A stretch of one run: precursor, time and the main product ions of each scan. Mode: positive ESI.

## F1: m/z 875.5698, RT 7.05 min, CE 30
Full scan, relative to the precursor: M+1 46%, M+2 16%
875.1212:1 875.2122:1 875.5687:100 876.0167:1

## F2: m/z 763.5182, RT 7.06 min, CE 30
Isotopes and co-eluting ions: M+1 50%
101.0709:100 184.0732:8 496.2688:2 552.3307:2

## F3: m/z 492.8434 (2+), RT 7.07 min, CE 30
109.1010:7 311.2943:100 312.2978:16 657.3668:95 658.3700:25 701.3927:70 702.3970:19 963.6222:33 967.6526:32 968.6600:16

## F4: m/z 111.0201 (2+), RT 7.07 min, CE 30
78.9990:44 83.9967:14 88.0042:24 90.5069:100 91.5046:9 99.5122:55 111.0202:65 115.9640:12 133.9745:6 138.9801:7

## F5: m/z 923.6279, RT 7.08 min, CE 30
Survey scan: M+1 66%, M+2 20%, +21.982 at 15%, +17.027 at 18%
102.6274:5 923.6260:100

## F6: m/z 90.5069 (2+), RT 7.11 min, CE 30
44.0494:100 45.0530:5 61.0055:4 65.1500:4 72.0807:5

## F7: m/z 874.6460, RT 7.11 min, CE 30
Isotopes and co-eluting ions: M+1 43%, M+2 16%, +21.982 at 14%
133.0858:11 311.2942:100 312.2976:4

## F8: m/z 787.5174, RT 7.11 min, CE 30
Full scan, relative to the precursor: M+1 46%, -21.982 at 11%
124.0868:1 184.0731:2 787.5165:100

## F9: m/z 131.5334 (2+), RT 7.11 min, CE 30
78.9989:11 86.0964:31 88.0042:11 90.5069:75 91.5046:11 99.5121:54 111.0201:100 111.5218:9 112.0178:15 131.5334:11

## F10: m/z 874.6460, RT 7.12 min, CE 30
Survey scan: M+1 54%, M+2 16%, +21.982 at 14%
133.0858:15 177.1119:2 213.1129:2 311.2942:100 312.2975:61

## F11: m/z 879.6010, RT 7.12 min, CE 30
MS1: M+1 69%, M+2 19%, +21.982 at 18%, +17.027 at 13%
879.1495:1 879.2385:1 879.5998:100 879.9590:1 880.0489:1

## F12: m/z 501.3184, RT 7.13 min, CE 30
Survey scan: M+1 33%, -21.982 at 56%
81.0697:1 89.0593:1 95.0855:1 109.1005:1 307.2634:2 501.3149:100

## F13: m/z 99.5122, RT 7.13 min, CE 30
58.0288:67 69.0334:100 83.0851:45

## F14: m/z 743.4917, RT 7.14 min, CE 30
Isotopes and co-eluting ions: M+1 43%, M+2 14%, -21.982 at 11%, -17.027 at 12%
82.6114:5 743.4905:100

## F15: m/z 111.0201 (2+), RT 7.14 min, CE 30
69.9936:7 78.9989:40 83.9967:14 88.0042:23 90.5069:100 91.5046:11 99.5121:53 111.0201:61 115.9640:12 131.5334:7

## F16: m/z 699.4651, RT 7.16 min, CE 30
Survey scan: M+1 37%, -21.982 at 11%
699.1440:1 699.2121:1 699.4645:100 699.7844:1

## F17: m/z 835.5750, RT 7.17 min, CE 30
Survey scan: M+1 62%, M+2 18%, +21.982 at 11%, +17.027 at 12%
173.0782:1 835.5740:100

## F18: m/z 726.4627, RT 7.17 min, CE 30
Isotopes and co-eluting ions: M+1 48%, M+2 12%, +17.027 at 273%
87.0441:4 89.0597:12 95.0856:4 133.0859:4 309.2763:7 311.2938:3 323.2946:3 685.4350:100 686.4363:11 726.4669:15

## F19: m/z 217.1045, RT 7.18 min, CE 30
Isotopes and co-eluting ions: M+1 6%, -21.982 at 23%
138.8656:1 217.1045:100

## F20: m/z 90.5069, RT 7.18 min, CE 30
44.0495:100 63.9248:3 72.0806:9

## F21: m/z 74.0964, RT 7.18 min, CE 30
46.0651:4 74.0964:100

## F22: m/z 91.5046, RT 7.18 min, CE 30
44.0495:100 45.0530:67 64.0671:57 64.0716:61

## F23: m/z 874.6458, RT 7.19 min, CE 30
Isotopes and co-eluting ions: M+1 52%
133.0859:12 311.2943:100 312.2976:4

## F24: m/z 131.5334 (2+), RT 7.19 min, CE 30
78.9989:10 86.0964:22 88.0042:12 90.5069:69 91.5046:9 99.5121:53 111.0201:100 111.5218:9 112.0178:13 131.5334:13

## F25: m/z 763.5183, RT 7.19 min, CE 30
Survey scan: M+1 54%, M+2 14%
101.0709:100 184.0732:7 552.3318:2

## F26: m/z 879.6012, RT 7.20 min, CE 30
217.1040:1 307.2633:1 321.2795:1 879.6003:100

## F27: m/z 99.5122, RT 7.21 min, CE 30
48.0568:31 58.0292:92 69.0335:100 72.0806:38 83.0855:33

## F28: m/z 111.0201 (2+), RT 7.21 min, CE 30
69.9936:7 78.9989:40 83.9967:16 88.0042:22 90.5069:100 91.5045:9 99.5122:55 111.0202:60 115.9641:12 138.9802:7

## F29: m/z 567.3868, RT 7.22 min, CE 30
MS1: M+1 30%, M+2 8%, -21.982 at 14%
63.0437:5 567.3863:100

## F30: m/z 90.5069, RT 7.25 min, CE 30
44.0495:100

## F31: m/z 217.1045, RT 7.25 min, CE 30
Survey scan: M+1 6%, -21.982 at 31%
217.1044:100

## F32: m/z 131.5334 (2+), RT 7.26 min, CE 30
78.9989:15 86.0964:17 88.0042:10 90.5068:100 91.5045:11 99.5121:55 111.0201:84 111.5217:7 112.0178:10 131.5333:8

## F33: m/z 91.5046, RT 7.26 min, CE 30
45.0527:100 46.1591:81 52.8263:87 58.3430:97

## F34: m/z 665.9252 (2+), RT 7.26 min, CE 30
309.2785:20 441.2096:11 495.2656:14 496.2692:70 497.2720:100 552.3316:39 553.3347:92 554.3377:11 609.3973:33 1005.5428:15

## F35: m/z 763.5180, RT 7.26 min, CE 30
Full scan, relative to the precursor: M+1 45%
89.0597:2 101.0709:100 184.0732:12 311.2949:3 495.2668:2 496.2678:3 552.3316:2

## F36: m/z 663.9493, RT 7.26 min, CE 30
383.1405:3 439.2028:24 440.2064:5 495.2652:100 496.2689:27 551.3280:35 552.3311:12 607.3910:5 608.3946:2

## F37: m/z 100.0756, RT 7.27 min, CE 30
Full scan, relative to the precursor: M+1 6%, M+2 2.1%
59.0604:3 100.0756:100

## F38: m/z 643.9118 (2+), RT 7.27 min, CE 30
309.2787:100 310.2820:17 785.4118:7 829.4398:8 961.5171:80 962.5198:29 1005.5748:15 1049.6610:12 1093.6820:11 1137.7214:7

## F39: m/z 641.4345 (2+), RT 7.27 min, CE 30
133.0859:24 155.0703:5 175.0960:3 177.1121:7 309.2786:100 310.2820:15 622.6099:3 626.4199:3

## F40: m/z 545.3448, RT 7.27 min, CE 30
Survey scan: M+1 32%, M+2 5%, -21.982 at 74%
67.0541:1 81.0695:1 89.0591:1 95.0853:1 109.1004:1 307.2632:2 545.3400:100

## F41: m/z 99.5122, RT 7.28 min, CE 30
52.9651:32 58.0290:100 69.0334:100 72.0446:48 72.0807:82 82.0652:35

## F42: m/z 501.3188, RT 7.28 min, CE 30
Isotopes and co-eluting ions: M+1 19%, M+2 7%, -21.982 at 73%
81.0694:1 89.0592:1 95.0849:1 109.1008:1 226.9418:1 307.2633:2 501.3120:100

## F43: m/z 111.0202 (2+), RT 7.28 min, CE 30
78.9989:40 83.9967:17 88.0042:21 90.5069:100 91.0088:7 91.5045:7 99.5121:53 111.0201:59 115.9639:12 138.9798:8

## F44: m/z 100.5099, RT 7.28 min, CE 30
59.0604:100 60.0444:14

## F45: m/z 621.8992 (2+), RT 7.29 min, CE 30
133.0858:11 309.2786:100 310.2820:18 785.4136:8 917.4899:87 918.4938:32 961.5214:17 1005.6331:11 1049.6591:12 1093.6852:8

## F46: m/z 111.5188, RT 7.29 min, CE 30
42.0338:25 69.9937:12 78.9989:100 79.9966:33 83.9967:34 84.9944:14 88.0042:44 89.0019:18 91.0091:12 97.9999:12

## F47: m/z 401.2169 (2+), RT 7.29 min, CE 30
139.9879:12 352.6784:100 353.1800:37 353.6784:9 373.1915:39 373.6934:15 459.2670:4 647.4231:10 648.2854:4 648.4259:4

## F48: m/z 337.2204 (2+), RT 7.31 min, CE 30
81.0698:100 83.0855:25 93.0696:14 95.0854:69 96.0937:14 97.1011:23 107.0852:14 109.1010:31 121.1010:16 123.1166:20

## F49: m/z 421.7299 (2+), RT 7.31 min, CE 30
139.9878:10 352.6783:100 353.1801:35 353.6774:7 373.1917:35 373.6935:14 374.1915:2 647.4216:9 648.2874:3 648.4274:4

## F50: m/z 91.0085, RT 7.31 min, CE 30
52.5834:100 56.8809:85 78.9992:97

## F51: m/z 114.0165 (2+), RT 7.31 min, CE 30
81.9952:30 91.0005:41 92.5034:13 93.0053:17 93.5032:75 101.5086:12 102.0105:13 102.5085:70 114.0165:100 134.5296:13

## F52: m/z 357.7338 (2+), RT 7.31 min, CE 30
81.0699:100 83.0855:44 95.0856:83 109.1013:42 115.9641:66 121.1014:27 135.1173:28 221.1021:54 246.1336:27 338.1750:40

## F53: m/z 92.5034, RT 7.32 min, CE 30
44.9487:98 51.9911:100 70.0288:97

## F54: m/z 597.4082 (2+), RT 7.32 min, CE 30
131.0699:3 133.0859:25 155.0703:5 173.0800:2 177.1119:7 309.2787:100 310.2819:13

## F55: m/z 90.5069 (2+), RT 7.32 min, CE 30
44.0495:100 61.7407:26 121.2478:28 130.0259:24

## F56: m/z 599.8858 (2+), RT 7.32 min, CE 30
133.0862:10 309.2787:100 310.2824:21 873.4650:92 874.4656:38 917.4857:21 918.4870:9 961.6084:12 1005.6314:12 1049.6581:9

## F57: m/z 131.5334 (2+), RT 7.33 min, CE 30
78.9989:16 88.0042:7 90.5069:100 91.0088:7 91.5046:11 99.5121:47 111.0201:63 111.5218:6 112.0178:6 131.5334:6

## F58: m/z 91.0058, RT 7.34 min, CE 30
47.1553:72 68.0880:68 71.5959:69 91.0063:100

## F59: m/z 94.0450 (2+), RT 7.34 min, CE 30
53.0185:8 62.0238:62 62.5243:7 71.0291:51 73.5318:100 74.0326:14 82.0138:7 82.5371:73 83.0379:11 94.0450:88

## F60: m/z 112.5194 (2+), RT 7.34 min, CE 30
70.9913:7 79.9966:45 84.9944:21 89.0019:20 91.5046:100 92.0058:11 92.5033:14 100.5098:50 117.9595:13 140.9753:9

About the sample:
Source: Lacticaseibacillus casei
Mass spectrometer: Thermo Orbitrap Exploris 120
Medium: MRS
Treatment: hydrogen peroxide oxidative stress
Dose: 1.5 mM
Material: bacterial cells
Method: positive ion mode, reversed phase
Genotype: evolved strain
Time: 2 hours
Project: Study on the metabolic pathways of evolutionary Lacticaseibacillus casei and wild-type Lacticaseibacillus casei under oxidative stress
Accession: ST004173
